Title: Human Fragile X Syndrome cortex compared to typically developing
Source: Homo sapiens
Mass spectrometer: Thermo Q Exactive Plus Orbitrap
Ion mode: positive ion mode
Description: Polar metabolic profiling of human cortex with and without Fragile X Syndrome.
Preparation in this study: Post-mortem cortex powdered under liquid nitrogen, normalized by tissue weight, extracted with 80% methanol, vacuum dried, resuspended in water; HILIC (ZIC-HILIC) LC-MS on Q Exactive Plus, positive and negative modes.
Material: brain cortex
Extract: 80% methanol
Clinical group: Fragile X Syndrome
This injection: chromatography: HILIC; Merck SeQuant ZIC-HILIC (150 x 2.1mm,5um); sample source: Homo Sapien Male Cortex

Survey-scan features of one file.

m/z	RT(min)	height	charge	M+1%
111.056	7.21	5.3e4	-	-
175.108	7.24	4.1e5	-	-
163.112	7.24	2.3e5	-	-
174.095	7.24	1.5e5	-	-
361.198	7.24	8.1e4	-	-
125.038	7.24	7.5e4	-	-
375.223	7.24	6.7e4	-	-
249.108	7.26	2.0e5	-	-
229.079	7.26	1.6e5	-	-
667.134	7.26	7.7e4	-	-
162.124	7.29	2.9e5	-	-
161.137	7.29	1.6e5	-	-
148.043	7.29	1.0e5	-	-
162.096	7.29	9.3e4	-	-
304.150	7.29	8.2e4	-	-
131.162	7.29	7.8e4	-	-
247.165	7.29	7.8e4	-	-
166.053	7.31	5.6e5	-	-
416.373	7.31	3.8e5	-	-
270.106	7.31	2.2e5	-	-
275.190	7.31	2.2e5	-	-
189.087	7.31	1.0e5	-	-
197.090	7.31	1.0e5	-	-
344.181	7.31	7.6e4	-	-
156.158	7.31	7.4e4	-	-
164.092	7.31	6.8e4	-	-
252.048	7.31	6.0e4	-	-
286.238	7.31	5.0e4	-	-
281.080	7.33	1.8e5	-	-
101.108	7.33	1.7e5	-	-
243.185	7.33	1.7e5	-	-
149.026	7.33	9.3e4	-	-
144.927	7.33	9.3e4	-	-
107.071	7.33	8.1e4	-	-
112.076	7.33	7.2e4	-	-
688.112	7.33	5.7e4	-	-
207.098	7.36	4.5e5	-	-
666.132	7.36	3.1e5	-	-
188.035	7.36	1.5e5	-	-
181.008	7.36	1.2e5	-	-
331.209	7.36	9.5e4	-	-
178.035	7.36	7.2e4	-	-
333.569	7.36	6.2e4	-	-
472.240	7.38	2.2e5	1	28
261.108	7.38	9.9e4	-	-
102.128	7.41	2.2e5	-	-
129.066	7.41	8.3e4	-	-
147.022	7.41	7.3e4	-	-
222.112	7.41	5.4e4	-	-
276.144	7.43	2.8e5	-	-
226.080	7.43	2.6e5	-	-
277.089	7.43	2.6e5	-	-
299.171	7.43	2.5e5	-	-
243.098	7.43	1.0e5	-	-
232.043	7.43	4.9e4	-	-
123.081	7.43	4.3e4	-	-
219.027	7.45	8.9e4	-	-
97.992	7.45	8.6e4	-	-
171.138	7.45	7.7e4	-	-
242.054	7.45	6.0e4	-	-
330.166	7.45	5.4e4	-	-
160.060	7.48	1.9e5	-	-
291.021	7.48	1.4e5	-	-
156.102	7.48	8.4e4	-	-
368.425	7.48	4.5e4	-	-
119.086	7.50	4.9e5	-	-
269.040	7.50	4.6e5	-	-
180.087	7.50	1.4e5	-	-
279.101	7.50	1.4e5	-	-
204.106	7.50	1.3e5	-	-
193.095	7.50	1.0e5	-	-
344.090	7.50	9.7e4	-	-
333.072	7.50	9.6e4	-	-
212.999	7.50	7.7e4	-	-
272.064	7.50	7.6e4	-	-
114.055	7.50	7.1e4	-	-
306.159	7.50	6.0e4	-	-
159.157	7.50	4.5e4	-	-
204.098	7.53	2.6e5	-	-
322.107	7.53	2.5e5	-	-
168.077	7.53	1.9e5	-	-
265.085	7.53	1.8e5	-	-
173.021	7.53	1.7e5	-	-
169.058	7.53	9.7e4	-	-
290.182	7.53	9.4e4	-	-
455.261	7.53	9.2e4	-	-
95.086	7.53	6.7e4	-	-
118.082	7.53	6.2e4	-	-
285.013	7.53	5.7e4	-	-
127.039	7.53	5.2e4	-	-
127.050	7.53	4.7e4	-	-
122.097	7.53	4.6e4	-	-
259.092	7.55	2.3e5	-	-
293.063	7.55	6.1e4	-	-
155.010	7.55	5.5e4	-	-
193.122	7.55	4.9e4	-	-
278.153	7.55	4.6e4	-	-
256.090	7.58	3.0e5	-	-
112.112	7.58	2.7e5	-	-
406.132	7.58	2.3e5	-	-
